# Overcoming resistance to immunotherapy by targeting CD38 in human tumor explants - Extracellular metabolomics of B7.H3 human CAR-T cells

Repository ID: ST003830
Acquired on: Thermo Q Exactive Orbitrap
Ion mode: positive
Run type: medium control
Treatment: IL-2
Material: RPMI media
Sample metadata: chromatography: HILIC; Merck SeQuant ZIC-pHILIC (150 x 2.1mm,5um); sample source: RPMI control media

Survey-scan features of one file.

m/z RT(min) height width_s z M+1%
200.201 7.21 3.4e5 23 - -
156.102 7.23 3.3e6 13 1 11
96.081 7.23 2.2e6 10 - -
157.061 7.23 2.0e6 8 - -
267.123 7.23 7.8e5 13 - -
260.124 7.23 5.5e5 6 - -
80.050 7.23 5.4e5 13 - -
402.212 7.23 3.9e5 7 - -
180.150 7.23 3.8e5 8 - -
245.150 7.25 2.0e6 18 - -
170.118 7.25 1.6e6 14 - -
310.113 7.25 1.1e6 16 - -
232.118 7.25 8.4e5 13 - -
186.149 7.25 5.2e5 53 - -
170.151 7.25 3.4e5 11 - -
249.112 7.27 3.8e5 7 - -
216.123 7.29 2.6e6 11 - -
300.105 7.29 1.6e6 11 - -
242.102 7.29 1.1e6 9 - -
116.055 7.29 7.0e5 13 - -
400.196 7.29 5.1e5 11 - -
214.108 7.29 5.0e5 10 - -
102.055 7.31 9.9e5 16 - -
220.108 7.31 7.4e5 11 - -
382.097 7.31 7.0e5 9 - -
116.207 7.31 5.0e5 18 - -
118.071 7.31 4.8e5 24 - -
187.108 7.31 4.4e5 11 - -
142.086 7.31 3.2e5 14 - -
116.063 7.32 1.9e6 9 - -
116.084 7.32 1.7e6 18 - -
127.050 7.32 1.7e6 9 - -
198.113 7.32 1.3e6 23 - -
245.124 7.32 7.3e5 24 - -
186.087 7.34 7.8e5 15 - -
332.095 7.34 7.2e5 15 - -
264.098 7.34 6.2e5 18 - -
146.118 7.34 4.7e5 10 - -
71.073 7.34 2.9e5 11 - -
138.053 7.36 5.7e5 13 - -
242.158 7.36 5.2e5 13 - -
194.048 7.36 4.9e5 26 - -
75.076 7.38 3.1e6 16 - -
160.035 7.38 2.0e6 11 - -
112.087 7.40 6.4e5 21 - -
222.124 7.40 4.9e5 15 - -
116.057 7.42 2.4e6 16 - -
231.076 7.42 6.8e5 11 - -
224.092 7.42 5.6e5 22 - -
182.092 7.44 1.4e6 7 - -
327.158 7.44 1.1e6 20 - -
221.092 7.44 8.0e5 22 - -
231.134 7.44 7.1e5 17 - -
121.088 7.44 4.8e5 18 - -
354.202 7.44 4.6e5 22 - -
180.102 7.44 4.1e5 24 - -
116.105 7.46 2.9e6 9 - -
157.097 7.46 2.7e6 18 - -
116.079 7.46 2.1e6 16 - -
117.077 7.46 1.5e6 16 - -
126.092 7.46 1.2e6 16 - -
160.097 7.46 6.9e5 12 - -
381.136 7.46 5.2e5 12 - -
269.074 7.54 6.8e5 9 - -
143.082 7.54 6.6e5 26 - -
577.126 7.54 4.8e5 15 - -
123.055 7.54 3.8e5 10 - -
378.139 7.55 1.7e6 10 1 18
170.129 7.55 1.5e6 28 - -
184.072 7.55 8.7e5 21 - -
234.113 7.55 4.0e5 12 - -
217.118 7.55 3.6e5 14 - -
265.081 7.55 3.1e5 18 - -
115.039 7.57 1.0e6 7 - -
165.061 7.57 5.8e5 10 - -
211.105 7.57 4.8e5 8 - -
288.203 7.57 3.4e5 20 - -
226.045 7.59 2.2e6 13 1 11
127.076 7.59 2.0e6 14 - -
107.049 7.59 8.6e5 17 - -
103.054 7.59 7.9e5 13 - -
188.071 7.59 5.9e5 13 - -
113.035 7.59 5.0e5 15 - -
122.081 7.59 4.4e5 15 - -
129.092 7.59 4.1e5 13 - -
277.089 7.59 3.8e5 10 - -
597.112 7.59 3.7e5 16 - -
169.061 7.59 3.5e5 24 - -
255.134 7.59 3.4e5 12 - -
130.068 7.61 2.8e6 14 - -
137.060 7.61 2.1e6 12 1 16
366.116 7.61 1.7e6 14 - -
223.108 7.61 1.5e6 14 1 16
285.058 7.61 1.4e6 25 - -
95.049 7.61 1.1e6 10 - -
576.133 7.61 9.0e5 21 - -
184.060 7.61 7.9e5 14 - -
164.071 7.61 7.8e5 14 - -
212.103 7.61 5.3e5 9 - -
160.076 7.61 4.7e5 15 - -
420.213 7.61 4.5e5 18 - -
257.124 7.61 4.5e5 24 - -
219.134 7.61 4.4e5 12 - -
227.055 7.61 4.3e5 17 - -
109.065 7.61 4.2e5 14 - -
315.178 7.61 3.9e5 13 - -
77.039 7.61 3.9e5 17 - -
204.063 7.61 3.9e5 12 - -
222.113 7.61 3.1e5 20 - -
101.069 7.61 3.0e5 13 - -
191.105 7.63 2.6e6 12 - -
444.150 7.63 2.6e6 14 - -
91.054 7.63 1.4e6 14 - -
109.076 7.63 6.0e5 18 - -
122.068 7.63 4.5e5 16 - -
289.187 7.63 4.3e5 16 - -
183.078 7.65 1.9e6 12 - -
156.074 7.65 1.8e6 12 - -
171.090 7.65 1.4e6 17 - -
206.081 7.65 8.3e5 13 - -
128.107 7.65 6.1e5 13 - -
137.073 7.65 6.1e5 9 - -
173.082 7.65 6.1e5 12 - -
144.096 7.65 5.8e5 13 - -
228.098 7.65 5.3e5 25 - -
182.109 7.65 5.3e5 14 - -
153.066 7.65 5.3e5 18 - -
211.071 7.65 4.1e5 15 - -
144.081 7.65 3.5e5 12 - -
289.072 7.65 3.2e5 21 - -
575.130 7.67 3.1e6 21 - -
367.050 7.67 6.9e5 21 - -
119.069 7.67 6.5e5 13 - -
167.062 7.67 4.6e5 10 - -
138.083 7.67 4.5e5 13 - -
173.129 7.67 4.2e5 26 - -
392.288 7.67 3.9e5 41 - -
96.068 7.67 3.6e5 8 - -
313.176 7.67 2.9e5 29 - -
300.123 7.69 2.3e6 16 1 22
126.103 7.69 1.9e6 17 - -
194.113 7.69 3.4e5 14 - -
171.077 7.71 9.6e5 15 - -
170.086 7.71 6.0e5 9 - -
246.069 7.71 5.6e5 21 - -
260.059 7.71 4.4e5 16 - -
160.108 7.71 3.7e5 15 - -
194.085 7.73 1.4e6 69 - -
100.076 7.73 1.4e6 12 - -
133.061 7.73 9.7e5 14 - -
445.154 7.73 6.4e5 15 - -
279.159 7.73 4.4e5 59 - -
210.088 7.73 3.8e5 25 - -
221.113 7.73 3.0e5 22 - -
125.107 7.73 2.9e5 56 - -
189.087 7.75 2.1e6 14 - -
273.108 7.75 1.2e6 32 - -
115.050 7.75 7.3e5 10 - -
156.077 7.75 6.8e5 9 - -
261.061 7.75 3.5e5 17 - -
112.051 7.75 3.1e5 16 - -
190.108 7.77 2.3e6 67 - -
125.071 7.77 1.5e6 41 - -
288.134 7.77 7.8e5 21 - -
123.055 7.77 4.6e5 22 - -
172.060 7.77 4.3e5 16 - -
180.069 7.77 3.5e5 13 - -
115.095 7.77 3.0e5 54 - -
162.104 7.79 1.8e6 14 - -
88.076 7.79 1.3e6 66 - -
162.102 7.79 1.2e6 13 - -
141.066 7.79 4.4e5 29 - -
161.092 7.80 3.1e6 13 1 11
130.159 7.80 2.4e6 40 - -
144.066 7.80 1.4e6 18 - -
144.982 7.80 1.3e6 55 - -
164.119 7.80 8.1e5 13 - -
146.981 7.80 7.1e5 31 - -
166.098 7.80 6.3e5 10 - -
162.124 7.80 6.1e5 10 - -
109.101 7.80 5.1e5 70 - -
73.076 7.80 4.1e5 12 - -
138.092 7.80 4.1e5 23 - -
251.988 7.80 2.9e5 39 - -
90.091 7.80 2.9e5 10 - -
172.133 7.82 2.4e6 69 1 13
162.122 7.82 1.5e6 12 - -
162.169 7.82 8.1e5 13 - -
102.091 7.82 6.9e5 12 - -
152.071 7.82 4.2e5 22 - -
283.104 7.82 4.1e5 9 - -
177.087 7.82 3.4e5 23 - -
302.160 7.82 3.1e5 17 - -
134.081 7.84 1.9e6 17 - -
163.110 7.84 1.6e6 13 - -
187.071 7.84 9.2e5 24 - -
162.126 7.84 5.1e5 12 - -
74.097 7.86 1.7e6 7 - -
152.047 7.86 7.7e5 76 - -
242.284 7.86 5.0e5 7 - -
198.076 7.88 1.4e6 15 - -
251.075 7.88 1.2e6 10 - -
202.217 7.88 9.7e5 150 - -
257.027 7.88 6.4e5 14 - -
204.160 7.88 6.2e5 12 - -
308.113 7.88 5.7e5 17 - -
206.045 7.88 5.4e5 9 - -
150.039 7.88 3.6e5 10 - -
207.124 7.88 3.4e5 41 - -
349.165 7.88 3.3e5 9 - -
286.103 7.88 3.0e5 20 - -
190.119 7.88 3.0e5 12 - -
233.113 7.90 2.1e6 14 1 14
350.162 7.90 1.2e6 8 1 17
89.035 7.90 1.1e6 12 - -
229.093 7.90 1.0e6 13 - -
202.071 7.90 7.7e5 20 - -
206.102 7.90 7.0e5 10 - -
212.067 7.90 6.7e5 12 - -
268.093 7.90 4.0e5 21 - -
103.039 7.90 3.7e5 16 - -
211.144 7.90 3.5e5 13 - -
267.049 7.90 3.2e5 14 - -
532.184 7.90 3.2e5 9 - -
312.111 7.92 6.1e5 10 - -
260.197 7.92 4.3e5 13 - -
113.071 7.92 3.1e5 46 - -
550.195 7.94 1.7e6 12 1 34
263.124 7.94 1.1e6 16 - -
573.054 7.94 6.5e5 17 - -
168.138 7.94 5.0e5 62 - -
549.198 7.94 4.7e5 10 - -
175.098 7.94 4.6e5 17 - -
203.118 7.94 4.5e5 15 - -
489.124 7.94 4.3e5 20 - -
456.116 7.94 3.2e5 16 - -
325.089 7.94 3.2e5 12 - -
234.097 7.94 2.9e5 25 - -
200.017 7.94 2.9e5 22 - -
244.079 7.96 8.4e5 16 - -
379.121 7.96 6.6e5 12 - -
187.225 7.96 5.3e5 56 - -
281.030 7.96 4.7e5 18 - -
216.113 7.98 5.2e5 36 - -
270.145 7.98 4.0e5 7 - -
579.152 8.00 2.6e6 13 1 23
145.050 8.00 2.2e6 16 - -
406.080 8.00 2.0e6 14 - -
127.039 8.00 1.7e6 16 - -
578.155 8.00 1.3e6 12 - -
250.051 8.00 1.1e6 44 - -
368.136 8.00 9.4e5 15 - -
294.155 8.00 8.2e5 33 - -
277.089 8.00 5.8e5 12 - -
186.076 8.00 5.3e5 29 - -
594.129 8.00 4.7e5 9 - -
219.027 8.00 4.5e5 14 - -
511.050 8.00 3.9e5 16 - -
601.133 8.00 3.9e5 15 - -
412.088 8.00 3.7e5 17 - -
218.114 8.00 3.2e5 17 - -
306.030 8.00 3.1e5 21 - -
70.065 8.02 1.7e6 15 - -
495.076 8.02 1.7e6 15 1 24
85.028 8.02 1.6e6 17 - -
129.102 8.02 1.2e6 15 - -
494.080 8.02 8.4e5 15 - -
250.092 8.02 7.5e5 31 - -
595.126 8.02 6.8e5 12 - -
184.094 8.02 5.1e5 9 - -
683.125 8.02 4.3e5 14 - -
429.058 8.02 3.7e5 15 - -
574.196 8.02 3.7e5 14 - -
112.112 8.02 3.6e5 78 - -
192.102 8.02 3.4e5 25 - -
657.129 8.02 3.2e5 14 - -
279.067 8.02 3.1e5 9 - -
216.098 8.03 1.0e6 10 - -
163.060 8.03 6.1e5 15 - -
188.053 8.03 4.7e5 8 - -
759.215 8.03 4.6e5 9 - -
115.087 8.03 4.4e5 17 - -
246.113 8.03 4.4e5 13 - -
297.078 8.03 4.4e5 10 - -
406.132 8.03 3.7e5 13 - -
198.097 8.03 3.6e5 13 - -
147.022 8.05 2.7e6 18 - -
176.105 8.05 1.3e6 14 - -
413.084 8.05 1.3e6 16 1 21
156.102 8.05 1.2e6 13 - -
490.121 8.05 1.0e6 17 1 26
469.080 8.05 7.5e5 16 - -
261.121 8.05 7.4e5 23 - -
376.102 8.05 5.7e5 9 - -
173.103 8.05 4.4e5 45 - -
97.029 8.05 4.2e5 17 - -
562.215 8.05 3.1e5 15 - -
244.166 8.05 3.1e5 10 - -
112.076 8.07 3.2e6 16 1 7
274.103 8.07 1.0e6 16 - -
105.074 8.07 9.8e5 14 - -
243.098 8.07 4.2e5 18 - -
156.029 8.07 3.9e5 26 - -
213.087 8.07 3.7e5 17 - -
195.038 8.07 3.6e5 12 - -
131.118 8.07 3.0e5 24 - -
197.090 8.09 3.0e6 16 1 9
287.081 8.09 2.4e6 10 1 10
106.086 8.09 2.0e6 18 - -
302.071 8.09 1.7e6 20 - -
472.184 8.09 1.3e6 12 - -
307.026 8.09 1.2e6 22 - -
520.145 8.09 8.4e5 9 1 27
302.135 8.09 7.3e5 20 - -
188.092 8.09 6.8e5 12 - -
150.076 8.09 5.3e5 17 - -
301.075 8.09 4.4e5 21 - -
240.108 8.09 3.6e5 9 - -
213.064 8.09 3.1e5 15 - -
519.149 8.09 3.0e5 6 - -
168.066 8.11 2.9e5 26 - -
222.043 8.13 6.9e5 15 - -
380.048 8.13 5.3e5 24 - -
225.098 8.13 4.1e5 15 - -
290.160 8.13 3.4e5 24 - -
392.193 8.15 3.0e6 12 1 21
306.058 8.15 7.7e5 10 - -
348.069 8.15 7.2e5 13 - -
382.152 8.15 7.0e5 15 - -
385.004 8.15 5.8e5 25 - -
349.052 8.17 2.7e6 10 1 16
229.082 8.17 1.4e6 10 - -
951.268 8.17 1.2e6 17 - -
194.118 8.17 1.0e6 73 - -
318.130 8.17 8.9e5 9 - -
84.081 8.17 6.1e5 14 - -
128.107 8.17 4.6e5 53 - -
232.093 8.17 3.2e5 12 - -
241.130 8.19 3.1e6 16 1 12
130.159 8.19 2.2e6 41 - -
236.014 8.19 1.3e6 37 - -
203.139 8.19 9.0e5 18 - -
167.053 8.19 7.4e5 9 - -
168.069 8.19 5.5e5 71 - -
341.084 8.19 5.4e5 9 - -
312.119 8.19 5.0e5 13 - -
205.082 8.19 3.2e5 10 - -
226.180 8.19 3.2e5 60 - -
931.702 8.19 3.1e5 8 - -
237.196 8.19 3.1e5 71 - -
190.051 8.19 3.1e5 53 - -
228.102 8.19 2.9e5 24 - -
246.108 8.21 5.8e5 13 - -
261.156 8.21 3.3e5 12 - -
310.095 8.23 2.1e6 10 1 15
192.087 8.23 1.3e6 9 - -
244.064 8.23 1.1e6 13 - -
951.380 8.23 8.3e5 5 - -
237.108 8.23 5.4e5 18 - -
311.037 8.23 4.1e5 17 - -
187.144 8.23 4.0e5 40 - -
329.030 8.23 3.9e5 13 - -
261.054 8.23 3.3e5 10 - -
350.088 8.23 3.1e5 10 - -
292.085 8.25 1.4e6 12 - -
261.108 8.25 7.9e5 12 - -
173.092 8.25 7.0e5 14 - -
365.174 8.25 4.8e5 13 - -
231.098 8.25 3.7e5 26 - -
212.085 8.25 3.0e5 31 - -
146.154 8.25 2.9e5 63 - -
950.934 8.27 1.8e6 23 - -
198.088 8.27 1.2e6 14 - -
158.154 8.27 7.7e5 58 - -
856.042 8.27 5.2e5 8 - -
155.107 8.27 3.9e5 64 - -
166.030 8.27 2.9e5 12 - -
395.166 8.27 2.8e5 17 - -
166.046 8.28 1.9e6 13 - -
231.145 8.28 1.6e6 13 - -
226.071 8.28 1.2e6 16 1 18
950.489 8.28 7.0e5 17 1 51
232.082 8.28 6.0e5 16 - -
457.149 8.28 5.3e5 10 - -
166.065 8.28 5.1e5 14 - -
855.940 8.28 4.8e5 17 - -
165.998 8.28 4.4e5 12 - -
262.082 8.28 3.1e5 10 - -
74.024 8.30 2.3e6 14 - -
142.074 8.30 2.1e6 13 - -
167.053 8.30 1.9e6 7 - -
330.059 8.30 1.7e6 15 - -
204.009 8.30 1.4e6 12 - -
331.099 8.30 7.8e5 7 - -
301.139 8.30 3.8e5 22 - -
479.131 8.30 3.4e5 7 - -
174.063 8.30 3.1e5 12 - -
238.071 8.32 3.0e6 14 1 14
950.823 8.32 2.5e6 24 - -
102.055 8.32 1.9e6 15 - -
